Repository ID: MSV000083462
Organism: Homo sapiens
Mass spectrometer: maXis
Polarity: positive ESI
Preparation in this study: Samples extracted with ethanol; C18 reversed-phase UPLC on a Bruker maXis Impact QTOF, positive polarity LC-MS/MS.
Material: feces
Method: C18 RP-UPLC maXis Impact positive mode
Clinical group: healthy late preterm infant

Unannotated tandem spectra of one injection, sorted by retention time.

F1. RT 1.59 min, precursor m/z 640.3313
164.1086 124
194.1184 110
196.1352 151
230.1412 162
277.1923 554
278.1954 109
281.1467 63
305.1871 306
306.1959 81
307.2030 205
308.2040 94
325.2126 110
335.2012 121
343.2247 83
365.1392 61
371.2219 67
392.1931 135
394.2362 999
395.2393 273
406.2348 100
424.2499 365
425.2503 126

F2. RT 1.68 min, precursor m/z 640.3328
164.1077 112
194.1185 127
196.1341 251
199.1805 67
212.1296 87
227.1771 70
230.1398 217
277.1930 560
278.1947 136
281.1514 85
305.1876 301
307.2027 195
325.2133 104
335.1978 143
343.2250 76
392.1943 113
394.2360 999
395.2391 304
406.2370 245
424.2471 467
425.2501 98
460.2683 104

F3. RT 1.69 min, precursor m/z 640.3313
164.1086 131
194.1184 114
196.1344 299
199.1814 93
212.1290 103
227.1783 83
230.1389 154
277.1926 496
278.1974 92
281.1503 96
289.1917 78
305.1881 281
307.2046 146
325.2140 123
335.1993 99
343.2248 87
392.1949 96
394.2358 999
395.2401 219
406.2376 254
424.2474 550
425.2509 115

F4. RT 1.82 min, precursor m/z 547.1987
149.0630 11
233.0797 140
234.0829 17
337.1073 999
338.1117 224
339.1120 28

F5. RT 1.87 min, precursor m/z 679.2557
243.0993 11
337.1076 539
338.1111 91
365.1386 999
366.1414 221
367.1432 43
391.0878 16
467.1879 13

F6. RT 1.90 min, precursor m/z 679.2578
337.1069 519
338.1118 121
339.1129 17
365.1383 999
366.1413 268
367.1400 34
391.0928 11
467.1939 13
468.2001 11
485.0734 11

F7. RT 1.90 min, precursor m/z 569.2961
86.0972 61
164.1074 149
178.1243 50
194.1190 44
196.1349 204
210.1131 97
230.1403 112
245.1876 142
277.1960 54
323.1984 999
324.2012 212
337.1058 87
353.2095 203
354.2125 53
365.1381 50
371.2224 212
372.2263 46
389.2310 208
392.1944 49
409.1158 70
533.2690 75
551.2862 76

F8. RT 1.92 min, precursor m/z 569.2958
86.0981 69
164.1082 136
178.1239 44
196.1341 264
200.1293 70
210.1153 70
212.1289 72
230.1400 137
245.1872 151
277.1902 40
323.1982 999
324.2013 179
325.2122 40
337.1059 62
353.2096 202
371.2201 285
372.2268 67
389.2296 195
390.2311 52
409.1157 53
533.2722 108
551.2914 85

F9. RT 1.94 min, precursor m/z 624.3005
235.1462 14
263.1408 15
331.9557 11
378.2061 12
393.9734 20
413.9789 15
415.9745 16
455.9905 21
475.9975 23
477.9917 44
540.0095 107
541.0116 13
558.0194 40
622.0334 999

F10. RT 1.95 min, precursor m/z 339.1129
105.0342 379
149.0141 70
149.0623 80
151.0100 43
163.0771 347
215.0276 53
217.0400 62
235.0526 109
285.0669 63
319.0575 45
337.1066 999
339.1131 72

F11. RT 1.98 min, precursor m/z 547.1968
233.0795 116
234.0841 22
235.0935 11
337.0235 11
337.1070 999
338.1095 198
339.1132 21

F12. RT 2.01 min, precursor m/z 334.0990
95.0508 11
105.0340 281
106.0368 21
149.0607 999
150.0646 114
197.0136 13
215.0243 18

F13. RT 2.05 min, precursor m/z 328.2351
89.0594 94
105.0344 372
133.0879 130
149.0610 999
150.0680 30
177.1160 43
197.0140 29
239.1508 43
249.0524 33
285.0666 30

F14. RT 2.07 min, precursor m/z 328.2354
89.0608 121
105.0342 369
133.0859 98
149.0141 31
149.0607 999
177.1150 54
215.0245 49
239.1511 31
283.1774 69

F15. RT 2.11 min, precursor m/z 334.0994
105.0345 304
106.0379 31
149.0608 999
150.0640 105
151.0656 13
179.0035 11
197.0148 15
215.0244 22

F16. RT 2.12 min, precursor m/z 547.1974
233.0799 121
234.0836 25
337.0428 13
337.1071 999
338.1107 205
339.1158 31
374.1286 11

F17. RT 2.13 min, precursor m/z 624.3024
235.1462 24
263.1413 24
331.9562 11
378.2044 19
393.9729 24
413.9803 15
415.9756 15
455.9897 19
475.9954 23
477.9918 40
540.0099 110
541.0126 15
558.0197 40
622.0334 999

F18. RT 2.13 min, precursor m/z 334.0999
105.0345 288
106.0383 15
149.0609 999
150.0645 102
161.0663 12
197.0128 21
215.0250 16

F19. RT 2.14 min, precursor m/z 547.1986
233.0805 163
234.0815 12
337.1068 999
338.1111 221
339.1141 21

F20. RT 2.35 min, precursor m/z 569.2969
86.0965 35
129.1026 48
164.1082 131
186.1144 39
196.1341 199
197.1379 30
210.1143 64
212.1297 36
217.1204 67
230.1397 69
245.1890 105
277.1938 51
323.1991 999
324.2025 203
325.2089 30
353.2101 125
371.2214 170
372.2232 35
389.2314 104
436.1739 37
447.2414 57
533.2752 75

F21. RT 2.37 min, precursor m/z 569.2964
86.0973 53
164.1086 118
186.1144 49
196.1350 273
197.1385 40
210.1138 69
212.1301 41
217.1198 42
230.1404 99
245.1879 138
277.1927 62
323.1994 999
324.2024 180
335.1979 43
353.2101 169
354.2132 42
371.2205 224
372.2234 48
389.2320 158
447.2401 36
533.2744 87
551.2849 38

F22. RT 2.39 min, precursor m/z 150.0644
77.0398 178
95.0499 250
105.0358 999
106.0376 90
123.0811 30

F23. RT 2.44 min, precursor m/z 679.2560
337.1072 534
338.1100 117
339.1134 11
365.0689 22
365.1385 999
366.1417 193
367.1440 21
679.2582 14

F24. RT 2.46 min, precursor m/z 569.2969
86.0974 47
164.1082 156
186.1137 30
196.1355 235
197.1401 30
210.1136 78
212.1294 45
230.1402 91
245.1882 118
277.1938 46
323.1993 999
324.2018 206
325.2106 35
335.2010 33
353.2106 181
354.2148 43
371.2210 197
372.2235 44
389.2323 133
390.2331 32
533.2769 65
551.2857 36

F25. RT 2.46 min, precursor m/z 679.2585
337.1076 459
338.1117 96
339.1165 14
365.0432 11
365.1385 999
366.1423 184
367.1422 26
391.0931 13
679.2624 14

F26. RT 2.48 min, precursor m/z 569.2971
86.0976 78
164.1078 155
194.1185 41
196.1350 248
210.1132 88
212.1298 55
230.1404 151
245.1878 131
251.1287 85
252.1306 42
323.1992 999
324.2021 186
325.2100 41
353.2106 218
354.2142 42
371.2223 266
372.2271 39
389.2313 195
390.2355 53
392.1988 40
533.2767 88
551.2893 52

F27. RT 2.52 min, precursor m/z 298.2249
98.9758 346
110.9770 150
116.9865 151
125.0621 152
143.0015 130
153.0553 438
154.0651 199
167.0723 147
168.0438 137
169.0511 255
170.0578 231
183.0677 182
184.0731 183
185.0824 999
189.0088 122
194.0591 192
197.0809 118
219.0197 201
223.0578 127
237.0303 168
259.0517 120
286.0364 156

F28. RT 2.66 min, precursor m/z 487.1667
105.0336 21
149.0630 19
198.1141 18
209.0806 517
210.0843 67
211.0933 18
215.0255 25
226.0309 22
251.1231 24
261.0655 30
279.0958 18
281.1381 34
283.0334 18
299.1527 20
301.0756 999
302.0782 183
303.0724 61

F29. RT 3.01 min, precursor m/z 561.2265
149.0609 13
198.0927 11
213.0455 108
231.0561 398
232.0600 35
233.0589 12
249.0672 690
250.0711 59
251.0712 13
267.0786 31
337.1085 193
338.1111 21
387.1364 999
388.1384 181
389.1423 37
405.1429 51
527.1616 16

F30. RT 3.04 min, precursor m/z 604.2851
120.0819 149
198.0927 101
207.0913 36
210.1147 84
228.1040 35
230.1198 130
264.1253 65
279.1730 198
280.1763 33
311.1779 46
357.1841 999
358.1877 236
359.1931 43
369.1842 85
387.1947 219
388.1986 55
405.2058 218
406.2083 46
423.2166 146
424.2204 39
567.2595 79
585.2719 46

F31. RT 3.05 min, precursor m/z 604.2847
120.0818 180
198.0930 109
207.0911 47
210.1141 76
228.1044 49
230.1195 190
246.1140 35
264.1252 84
279.1731 205
311.1774 42
357.1843 999
358.1878 246
359.1918 46
369.1836 126
387.1955 236
388.1977 58
405.2061 266
406.2087 59
423.2171 172
424.2193 46
567.2599 83
585.2713 51

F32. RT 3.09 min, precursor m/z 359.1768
86.0964 43
95.0514 26
105.0124 26
105.0349 373
106.0377 24
145.1029 23
155.1191 40
163.0768 511
164.0811 42
181.0562 62
197.0498 26
199.0672 267
200.0694 21
201.1247 33
203.0611 26
215.0595 68
217.0770 720
218.0797 81
233.0712 164
235.0868 999
236.0926 74
359.1779 25

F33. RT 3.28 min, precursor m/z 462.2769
77.0066 208
95.0161 203
101.0428 70
103.0229 69
121.0318 66
145.0701 336
147.0481 999
148.0501 113
149.0603 118
165.0594 95
181.0502 153
189.0964 147
191.0754 115
249.1133 52
293.1446 56

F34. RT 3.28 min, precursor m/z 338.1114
98.9757 260
105.0343 251
105.0704 219
123.0810 219
128.9852 242
146.9962 238
153.0901 215
158.9995 189
159.0813 460
167.0705 431
170.9979 288
178.0894 567
181.0499 337
181.0862 235
187.0769 399
201.0561 173
219.1038 332
225.1183 201
232.0273 224
249.1146 999
250.1187 242
338.1125 669

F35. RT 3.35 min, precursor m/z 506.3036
77.0064 123
89.0605 20
95.0173 128
103.0219 54
117.0924 14
119.0170 19
121.0318 97
145.0691 288
146.0713 32
147.0481 999
148.0498 125
149.0458 49
165.0588 62
181.0537 14
189.0952 129
191.0750 187
192.0768 29
233.1222 20
235.1017 25
267.1596 204
453.2521 21
493.2473 37

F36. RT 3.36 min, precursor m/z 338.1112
99.0467 276
105.0337 219
125.0941 206
249.0821 181
261.0999 224
290.1721 258
338.1091 999

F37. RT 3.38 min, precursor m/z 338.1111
105.0345 234
126.0528 130
137.0579 132
181.0522 158
205.0940 136
215.0215 128
237.0343 145
285.0645 154
338.1103 999

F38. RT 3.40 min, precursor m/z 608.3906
87.0448 49
89.0606 560
90.0642 25
131.0720 52
133.0872 999
134.0910 57
175.0977 46
177.1140 368
178.1170 38
221.1396 85
265.1680 39
267.1591 622
268.1631 74
291.1229 25
293.1380 29
309.1905 19
337.1074 35
365.1384 101
366.1377 19
591.3643 192
592.3693 45
608.3908 69

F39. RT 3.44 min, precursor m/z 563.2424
227.0606 41
245.0717 123
246.0750 14
247.0954 75
248.0981 13
263.0828 220
264.0873 19
281.0949 14
285.1320 23
301.0373 10
301.0989 344
302.1012 51
305.1407 14
319.1091 999
320.1115 138
321.1126 30
323.1024 11
337.1089 38
338.1110 12
342.1273 15
563.2429 67

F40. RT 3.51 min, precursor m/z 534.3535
87.0464 80
89.0603 882
103.0764 999
104.0788 69
117.0922 55
133.0872 962
134.0898 87
147.1029 638
175.0985 59
177.1139 283
191.1299 54
213.1268 68
221.1406 64
247.0828 54
263.0858 167
267.1584 60
337.1091 182
347.1480 70
349.1651 164
415.1688 76
517.3268 156
518.3245 67

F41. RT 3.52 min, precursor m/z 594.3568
77.0061 130
95.0165 90
121.0321 61
145.0689 347
147.0483 999
148.0504 136
165.0596 64
167.0713 140
173.0612 145
189.0943 137
190.0654 64
191.0754 253
205.0875 416
217.0872 117
223.0989 46
235.0996 162
247.0967 46
265.1079 50
279.1243 57
337.1079 88
383.1505 67
407.2042 45

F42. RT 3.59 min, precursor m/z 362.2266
73.0294 166
80.0561 73
87.0451 72
89.0607 351
105.0345 746
106.0407 70
107.0501 115
124.0823 105
133.0869 302
137.0619 45
149.0613 45
155.1023 59
163.0339 46
163.0768 999
164.0778 54
167.0705 51
177.0088 54
177.1162 64
184.0426 45
197.0154 47
245.0725 53
263.0809 47

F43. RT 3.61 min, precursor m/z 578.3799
103.0768 101
107.0482 66
133.0875 169
147.1038 70
177.1097 54
233.0785 54
245.0700 87
261.1112 295
262.1145 55
263.0873 92
263.1255 119
265.1422 273
267.1216 100
267.1595 225
307.1559 146
337.1077 999
338.1101 223
365.1393 524
366.1411 168
371.0942 53
541.1758 54
575.2130 68

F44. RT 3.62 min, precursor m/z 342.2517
73.0664 21
87.0817 156
89.0608 999
90.0644 50
105.0349 633
106.0389 50
107.0482 33
107.0703 42
117.0937 22
123.0828 27
125.0631 28
131.1072 249
133.0869 434
134.0891 41
163.0767 610
164.0797 69
175.1351 55
177.1151 151
181.0506 55
281.1977 24
283.1764 51
325.2241 71

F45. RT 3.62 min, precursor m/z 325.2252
87.0811 251
89.0605 999
90.0633 79
95.0173 65
105.0347 89
107.0509 75
109.0665 52
109.1024 67
131.1068 111
133.0876 275
147.0456 54
153.0912 56
163.1152 70
177.1122 112
181.0474 76
215.0221 58
239.0968 69
257.1058 58
259.0884 63
307.1901 61
323.1448 113
323.1859 235

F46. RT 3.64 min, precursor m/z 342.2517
87.0438 32
87.0822 51
89.0613 339
99.0452 34
105.0344 864
106.0378 121
125.0974 31
131.1068 96
133.0871 81
139.0397 39
141.0561 99
149.0587 29
153.0579 54
155.0349 129
163.0770 999
164.0800 83
167.0710 32
169.0510 183
170.0587 454
171.0602 48
181.0501 133
267.1575 80

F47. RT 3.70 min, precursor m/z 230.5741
77.0401 75
95.0501 127
100.9919 28
105.0351 999
106.0385 94
117.0017 36
119.0027 33
137.0133 15
145.0185 33
149.0614 528
150.0644 74
160.9928 151
163.0294 73
165.9964 12
179.0033 349
180.0061 35
181.0404 38
197.0143 564
198.0175 57
215.0248 841
216.0282 72
219.0182 23

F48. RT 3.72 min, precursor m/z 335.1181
105.0347 889
106.0383 62
145.0184 92
149.0612 206
150.0646 33
160.9928 93
163.0294 206
179.0037 225
181.0399 151
197.0141 379
207.0560 145
215.0247 557
216.0294 45
225.0663 87
230.0724 999
231.0753 45
233.0350 37
249.0450 67
267.0566 337
268.0602 38
285.0674 523
286.0705 54

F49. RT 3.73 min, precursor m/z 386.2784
87.0458 42
87.0818 164
89.0608 999
90.0637 47
105.0354 202
107.0710 54
131.1079 329
133.0875 587
134.0913 35
149.0611 107
175.1348 104
177.1146 220
179.0052 62
181.0506 161
197.0138 113
215.0239 136
267.0567 117
282.0858 199
285.0670 157
327.2040 43
369.2515 109
371.0823 44

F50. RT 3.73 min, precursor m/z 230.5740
77.0397 68
95.0497 102
96.0537 17
100.9923 21
105.0349 999
106.0383 102
117.0027 24
119.0030 29
145.0195 29
149.0612 507
150.0657 80
160.9925 139
161.9974 17
163.0299 50
179.0034 334
180.0066 17
181.0399 38
197.0141 537
198.0179 43
215.0250 752
216.0286 64
217.0293 16

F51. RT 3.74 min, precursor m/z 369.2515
87.0814 167
88.0864 33
89.0604 999
105.0363 116
107.0725 61
117.0930 45
131.1085 127
133.0875 353
149.0619 70
177.1139 84
179.0019 39
197.0162 36
215.0248 101
224.1763 41
238.9998 33
240.1260 27
283.0275 65
285.0692 51
349.2038 140
350.2030 30
367.1553 46
367.2111 516

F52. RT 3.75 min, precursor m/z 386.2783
87.0811 236
89.0607 999
90.0639 36
105.0365 62
107.0726 24
117.0927 26
131.1077 260
132.1109 36
133.0874 514
149.0595 66
175.1352 91
177.1124 176
178.1169 26
179.0017 29
181.0510 52
197.0129 41
215.0252 79
239.1522 24
267.0564 37
282.0865 70
285.0662 75
369.2515 62

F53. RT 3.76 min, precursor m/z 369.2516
87.0807 106
89.0602 532
95.0178 56
95.0524 60
105.0349 71
107.0863 54
122.0282 57
131.1075 57
133.0876 163
145.0724 53
147.0480 90
150.9851 53
151.9852 80
241.0361 52
246.1184 285
283.0269 66
285.0635 50
349.1696 53
349.2013 212
350.2039 59
367.1723 75
367.2124 999

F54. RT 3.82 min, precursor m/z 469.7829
73.0303 86
87.0451 76
89.0605 642
102.0690 132
124.0804 100
131.0700 71
133.0866 999
144.0793 117
146.0934 100
177.1137 476
221.1418 78
233.0807 141
240.1153 104
251.0829 98
261.1100 332
262.1233 96
277.0989 159
301.0992 88
321.1249 102
447.2454 129
467.2259 179
467.2682 270

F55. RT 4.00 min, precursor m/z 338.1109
105.0334 300
113.0619 202
125.0950 298
130.0657 274
135.0865 229
149.0613 492
149.0957 218
161.0942 271
167.0262 284
179.0023 221
197.0145 369
215.0259 343
247.0880 298
259.0834 420
261.1069 276
275.0585 390
277.1083 223
285.0708 298
293.0714 210
319.1549 234
336.1950 295
338.1110 999

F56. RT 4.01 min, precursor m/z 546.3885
73.0293 11
89.0601 56
102.0675 13
117.0917 12
131.1081 22
133.0871 102
175.1342 31
177.1131 56
221.1438 12
233.0799 154
234.0862 16
335.1868 26
337.1075 999
338.1116 143
339.1185 21
501.3284 37
546.3910 81

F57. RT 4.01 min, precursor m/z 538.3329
89.0615 287
102.0683 88
105.0343 59
124.0832 62
133.0866 240
145.0699 110
147.0474 196
149.0589 60
191.0747 70
225.1098 71
233.0800 104
243.0920 267
244.0979 62
259.0875 124
261.1028 999
262.1057 140
333.1749 82
337.1055 223
357.1258 72
389.0792 61
535.2993 209
536.3262 110

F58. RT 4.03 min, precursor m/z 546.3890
89.0619 12
133.0867 30
177.1129 19
233.0800 152
261.1116 10
335.1865 18
337.1073 999
338.1105 176
339.1133 19
501.3239 11
546.3929 22

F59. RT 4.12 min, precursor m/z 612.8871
87.0445 13
89.0605 18
115.0390 19
133.0513 29
133.0870 23
177.1144 14
211.0762 44
235.0811 13
259.0935 10
281.1559 160
282.1599 40
299.1651 14
305.1552 46
316.1089 51
319.1687 13
323.1669 22
337.1041 15
347.1669 40
348.1678 14
377.1785 14
611.3660 999

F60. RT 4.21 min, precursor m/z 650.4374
87.0822 22
89.0606 86
117.0915 18
131.1075 55
133.0866 88
149.0609 12
175.1342 28
177.1129 48
335.1855 16
337.1068 999
338.1103 172
339.1154 22
394.1795 13
633.4131 19
648.2837 35
650.4366 32

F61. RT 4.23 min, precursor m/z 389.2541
99.0450 20
105.0356 46
107.0847 18
109.0650 17
127.1129 21
143.1108 18
149.0965 20
165.0926 26
197.0152 28
217.0840 25
233.0783 19
235.0943 34
247.0862 36
285.0672 22
333.1678 24
387.2364 34
389.2535 999

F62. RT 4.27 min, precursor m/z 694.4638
87.0452 91
87.0812 219
89.0607 999
127.0400 140
131.1076 374
133.0863 856
145.0509 233
147.1167 139
165.1292 93
175.1352 267
177.1121 330
193.1231 224
211.1347 208
221.1424 101
229.1423 81
337.1071 121
351.2192 149
355.1761 92
365.1426 82
483.2000 99
677.4392 229
694.4631 470

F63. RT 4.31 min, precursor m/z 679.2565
163.0747 14
335.1851 56
337.1071 513
338.1107 87
339.1156 25
349.1984 12
351.2176 50
352.2247 11
363.1769 13
363.2139 38
364.2126 11
365.1387 999
365.1914 39
365.2314 11
366.1410 239
367.1465 31
367.2138 21
391.0891 11
